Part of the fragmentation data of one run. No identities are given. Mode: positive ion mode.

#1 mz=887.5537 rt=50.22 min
    121.1011 : 36
    184.0710 : 698
    185.0747 : 70
    204.8361 : 34
    212.9047 : 42
    243.2115 : 39
    269.2235 : 138
    283.0155 : 999
    284.0193 : 333
    285.0204 : 208
    287.2338 : 107
    290.0247 : 33
    320.1549 : 33
    341.3015 : 311
    343.2598 : 148
    352.9988 : 50
    526.7080 : 40
    529.6216 : 40
    604.5258 : 68
    605.5319 : 214
    627.5238 : 132
    800.9325 : 43
    870.6018 : 39

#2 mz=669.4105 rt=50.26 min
    209.1300 : 52
    238.2857 : 67
    250.2164 : 204
    264.3099 : 77
    283.3401 : 195
    284.1705 : 107
    311.3148 : 52
    312.2132 : 63
    330.0258 : 55
    353.2353 : 48
    394.4839 : 40
    398.4079 : 54
    407.8876 : 60
    423.2071 : 90
    440.1138 : 48
    468.5542 : 74
    470.3072 : 48
    483.4235 : 64
    485.3698 : 102
    489.5390 : 410
    506.5212 : 228
    542.0463 : 42
    555.5835 : 52
    578.9633 : 65
    585.5334 : 84
    591.4074 : 82
    592.6470 : 177
    593.6035 : 212
    594.4750 : 97
    611.4852 : 999
    613.4136 : 142
    624.2002 : 121
    633.5205 : 97
    634.6179 : 111
    651.7119 : 531
    652.5932 : 266

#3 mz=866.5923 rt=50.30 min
    257.9795 : 806
    259.1482 : 85
    283.0848 : 179
    304.2822 : 104
    305.2681 : 49
    483.2316 : 99
    525.2847 : 74
    543.1138 : 84
    565.4694 : 62
    569.9766 : 57
    584.6650 : 101
    585.7026 : 83
    601.5240 : 96
    609.5034 : 85
    610.4996 : 999
    625.6262 : 50
    627.4435 : 64
    649.5389 : 77
    666.6703 : 74
    667.5364 : 200
    668.5417 : 93
    673.3445 : 51
    676.6748 : 70
    720.8728 : 64
    729.5364 : 56
    766.6302 : 679
    790.5565 : 172
    803.5012 : 50
    807.6157 : 67
    809.0410 : 244
    820.6433 : 59
    825.5875 : 55
    834.6826 : 77
    837.1683 : 124
    849.5933 : 961
    850.2135 : 99

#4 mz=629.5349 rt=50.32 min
    203.1121 : 32
    269.1709 : 50
    270.1798 : 51
    341.2975 : 495
    342.2876 : 999
    343.2901 : 616
    344.2169 : 30

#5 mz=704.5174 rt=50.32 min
    184.0996 : 999
    366.4355 : 48
    545.6343 : 62
    616.3019 : 113
    686.8124 : 165
    690.4588 : 59

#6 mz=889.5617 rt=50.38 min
    343.2853 : 57
    627.6620 : 198
    628.7300 : 266
    629.5845 : 999
    871.8398 : 71

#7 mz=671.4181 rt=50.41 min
    250.2588 : 168
    284.2806 : 130
    302.2254 : 246
    303.3760 : 88
    312.3562 : 64
    314.1483 : 60
    327.1692 : 67
    351.2816 : 85
    356.0037 : 182
    375.3190 : 245
    387.2870 : 201
    414.4481 : 121
    453.3905 : 69
    483.2910 : 118
    490.6721 : 523
    491.3869 : 60
    509.5267 : 99
    533.4505 : 166
    537.5366 : 56
    541.5319 : 48
    547.4456 : 72
    559.2747 : 76
    581.4268 : 126
    586.4536 : 85
    611.4018 : 255
    612.4890 : 999
    613.5047 : 867
    615.5416 : 261
    626.1697 : 127
    628.5217 : 149
    639.4714 : 191
    652.7697 : 56
    653.5844 : 936
    654.3870 : 243
    655.4781 : 416
    663.0422 : 75

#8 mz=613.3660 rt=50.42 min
    388.1141 : 60
    389.1166 : 56
    443.1725 : 60
    444.1754 : 291
    445.1787 : 379
    499.2350 : 45
    500.2371 : 493
    501.2404 : 999
    557.3015 : 39

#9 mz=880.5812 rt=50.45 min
    264.2807 : 394
    285.0609 : 297
    307.7026 : 804
    338.2264 : 891
    355.1329 : 748
    381.3062 : 959
    618.8285 : 283
    820.7568 : 999
    857.9059 : 497
    862.7316 : 621

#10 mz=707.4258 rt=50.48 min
    97.0751 : 400
    184.0712 : 999
    185.0747 : 209
    186.0757 : 88

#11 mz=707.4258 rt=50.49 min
    183.9647 : 999
    184.9678 : 138
    186.0549 : 83
    510.5207 : 34
    520.4803 : 31
    528.5689 : 32
    647.0137 : 36
    688.6572 : 43
    689.5232 : 73

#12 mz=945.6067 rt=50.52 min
    267.0336 : 43
    319.1010 : 201
    341.3549 : 137
    384.3329 : 45
    415.4529 : 40
    471.2778 : 58
    556.2887 : 39
    563.6141 : 84
    567.3435 : 43
    577.5769 : 75
    602.3549 : 75
    603.3940 : 95
    620.5533 : 60
    627.6272 : 999
    640.4426 : 71
    641.2074 : 195
    679.1326 : 42
    683.5984 : 65
    685.6584 : 111
    753.2144 : 37
    774.4303 : 85
    783.4808 : 52
    786.5657 : 39
    795.4874 : 51
    813.3668 : 61
    827.9071 : 56
    844.0726 : 41
    882.7114 : 48
    886.0468 : 51
    898.5463 : 65
    901.8860 : 47
    903.5361 : 69
    908.8828 : 93
    913.5101 : 52
    927.8322 : 185
    928.8054 : 47

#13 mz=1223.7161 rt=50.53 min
    250.1976 : 89
    264.2997 : 96
    267.1180 : 40
    499.3777 : 321
    500.3566 : 142
    501.4801 : 61
    534.4518 : 352
    555.4678 : 322
    556.5179 : 256
    573.8885 : 34
    611.4606 : 999
    612.5545 : 658
    613.4917 : 502
    690.2081 : 48
    855.9548 : 46
    858.8184 : 225
    1020.7385 : 665
    1061.9093 : 55
    1082.6584 : 96
    1089.6760 : 175
    1122.7505 : 63
    1139.0509 : 60
    1163.0101 : 62
    1165.9402 : 112
    1179.9521 : 151
    1188.9796 : 41
    1189.9521 : 154
    1205.8251 : 59

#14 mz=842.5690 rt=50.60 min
    184.0711 : 999
    185.0744 : 159
    306.2946 : 37
    369.1760 : 102
    444.8661 : 34
    591.3857 : 36
    670.5470 : 30
    731.3287 : 57
    787.3981 : 53

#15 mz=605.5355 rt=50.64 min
    134.9447 : 137
    136.0707 : 121
    137.0642 : 118
    149.0234 : 247
    151.1213 : 92
    161.0854 : 172
    163.0617 : 137
    165.1250 : 115
    175.1928 : 125
    177.1512 : 170
    245.1183 : 275
    246.1965 : 194
    247.2548 : 240
    248.2606 : 129
    249.2311 : 170
    250.2219 : 199
    251.2814 : 137
    263.1690 : 767
    264.2025 : 821
    265.2146 : 835
    266.2290 : 356
    267.2629 : 656
    268.2750 : 297
    269.2735 : 112
    319.2849 : 488
    320.2781 : 999
    321.2058 : 869
    322.3352 : 158
    323.3217 : 147
    341.2302 : 120
    342.1840 : 109
    530.5591 : 348
    531.5773 : 266
    548.5541 : 230
    549.5560 : 199
    587.5705 : 94

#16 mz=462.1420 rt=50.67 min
    305.1724 : 41
    444.7835 : 91
    445.5447 : 145
    446.2223 : 999
    447.0319 : 41

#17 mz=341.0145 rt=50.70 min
    123.1493 : 56
    267.2714 : 44
    322.3286 : 40
    325.0194 : 999
    325.9789 : 147

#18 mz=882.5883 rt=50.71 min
    184.1600 : 191
    295.1866 : 149
    399.3672 : 317
    449.8957 : 75
    467.4964 : 211
    470.5655 : 115
    625.7599 : 90
    678.6906 : 427
    766.0769 : 95
    771.5642 : 124
    811.5643 : 228
    812.7253 : 204
    821.7397 : 211
    824.6628 : 999
    864.7671 : 384

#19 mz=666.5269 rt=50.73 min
    184.0712 : 999
    185.0748 : 286
    186.0755 : 142

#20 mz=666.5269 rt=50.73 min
    184.0340 : 999
    185.0287 : 366
    186.0469 : 149
    621.3339 : 84

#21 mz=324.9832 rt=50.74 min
    123.0812 : 214
    131.1655 : 63
    136.9902 : 72
    141.0475 : 134
    167.1975 : 138
    170.9884 : 70
    187.1557 : 73
    206.1143 : 41
    211.0905 : 95
    221.0716 : 106
    233.1680 : 125
    238.0630 : 204
    264.1431 : 211
    265.0931 : 188
    267.2039 : 140
    268.0985 : 268
    279.2700 : 205
    281.8385 : 164
    283.2531 : 158
    306.2451 : 231
    307.3750 : 999

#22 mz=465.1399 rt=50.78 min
    90.8715 : 60
    109.0693 : 65
    124.9492 : 66
    149.0436 : 206
    151.0397 : 130
    152.9919 : 53
    228.2268 : 65
    234.9510 : 73
    342.0124 : 148
    343.0118 : 380
    344.0119 : 698
    360.0246 : 210
    361.0234 : 503
    362.0223 : 999
    432.0806 : 221
    437.1962 : 77
    451.5078 : 68

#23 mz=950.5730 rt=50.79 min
    131.0458 : 51
    134.0784 : 34
    184.0720 : 113
    262.2495 : 38
    296.2686 : 36
    325.9633 : 50
    341.0096 : 41
    349.1553 : 72
    367.1572 : 83
    369.6559 : 40
    402.2784 : 44
    403.1248 : 43
    435.7656 : 35
    489.0094 : 38
    580.8999 : 37
    603.5059 : 65
    689.4532 : 149
    690.4516 : 999
    727.3199 : 40
    740.7365 : 42
    810.2122 : 46
    866.2792 : 41

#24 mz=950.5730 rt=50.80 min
    367.1379 : 35
    689.5111 : 109
    690.4725 : 999
    691.5198 : 132
    756.5541 : 37
    890.6656 : 49
    931.6914 : 31
    932.5508 : 94

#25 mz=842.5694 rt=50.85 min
    184.0865 : 563
    186.1533 : 182
    279.0839 : 301
    385.2690 : 142
    462.9744 : 101
    476.1505 : 183
    502.6967 : 101
    539.4290 : 389
    556.6970 : 281
    559.3309 : 295
    560.3193 : 162
    576.1387 : 143
    659.5367 : 999
    700.7158 : 228
    736.7203 : 107
    744.4341 : 339
    782.6926 : 313
    783.5946 : 415
    820.9155 : 108
    824.5616 : 823

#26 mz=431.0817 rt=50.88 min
    318.8889 : 110
    320.9095 : 221
    341.0001 : 152
    341.9959 : 145
    342.9976 : 999
    360.8209 : 36

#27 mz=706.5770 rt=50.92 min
    184.0712 : 999
    185.0748 : 289
    186.0754 : 236
    187.0790 : 32

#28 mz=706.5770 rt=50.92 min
    183.9783 : 999
    185.0050 : 344
    185.9888 : 312
    187.0238 : 51
    688.5946 : 173

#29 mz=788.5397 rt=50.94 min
    184.0498 : 999
    248.1878 : 55
    522.3702 : 53
    531.5541 : 53
    603.7097 : 82
    605.7736 : 53
    647.6455 : 97
    690.5759 : 91
    727.0214 : 87
    729.7323 : 156
    770.7412 : 383

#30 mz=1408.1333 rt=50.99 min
    686.7053 : 30
    703.6372 : 840
    704.5875 : 999
    705.5940 : 333
    717.6460 : 38
    718.7280 : 49
    886.6404 : 514
    887.6508 : 801
    888.7065 : 272

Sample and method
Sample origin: Homo sapiens
MS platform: LTQ Orbitrap Velos
Method: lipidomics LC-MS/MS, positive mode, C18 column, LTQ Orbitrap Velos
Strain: Calu-3
Extract: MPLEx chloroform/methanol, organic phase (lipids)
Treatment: pandemic H1N1 influenza virus (Cal04)
Material: cultured lung cells, lipid extract
Time: 24 h
Title: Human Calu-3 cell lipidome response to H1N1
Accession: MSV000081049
